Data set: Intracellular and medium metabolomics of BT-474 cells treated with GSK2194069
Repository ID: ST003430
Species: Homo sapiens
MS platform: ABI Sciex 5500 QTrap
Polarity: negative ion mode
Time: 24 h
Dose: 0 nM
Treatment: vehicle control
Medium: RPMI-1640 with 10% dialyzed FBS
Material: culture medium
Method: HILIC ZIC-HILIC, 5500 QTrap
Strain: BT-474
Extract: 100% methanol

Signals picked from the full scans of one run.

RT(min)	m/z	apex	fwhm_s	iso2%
5.91	128.035	9.8e2	7	-
5.91	79.957	6.0e2	8	-
5.95	78.960	5.0e2	7	-
6.05	88.040	1.4e4	14	-
6.15	120.012	2.1e4	25	-
6.29	87.009	5.7e3	17	-
6.32	88.040	3.6e5	6	-
6.36	88.040	4.0e5	4	-
6.39	102.056	8.5e6	10	-
6.39	128.035	3.2e6	8	-
6.43	79.957	2.6e5	8	-
6.51	78.960	5.1e2	8	-
6.58	88.040	3.5e6	8	-
6.59	88.040	3.9e6	7	-
6.59	115.004	1.0e6	7	-
6.68	78.960	3.0e2	9	-
6.86	99.009	8.2e3	10	-
6.90	73.033	7.1e4	9	-
7.02	79.957	1.2e3	9	-
7.22	120.012	3.1e6	11	-
7.22	74.007	9.1e5	10	-
7.35	115.004	8.8e4	3	-
7.35	78.960	1.3e3	5	-
7.37	78.960	2.0e3	9	-
7.43	71.014	8.9e4	11	-
7.45	115.004	2.5e5	11	-
8.00	78.960	1.5e3	8	-
8.11	111.009	4.3e4	52	-
8.18	99.009	2.1e3	14	-
8.34	173.009	4.8e3	39	-
8.48	99.009	1.9e3	7	-
8.59	71.014	4.7e4	30	-
8.62	111.009	5.8e4	38	-
8.65	78.960	1.2e3	7	-
8.89	78.960	8.6e2	5	-
9.11	173.009	5.4e3	77	-
9.46	78.960	7.7e2	3	-
12.89	131.083	4.1e6	18	-
12.91	156.078	2.6e5	18	-
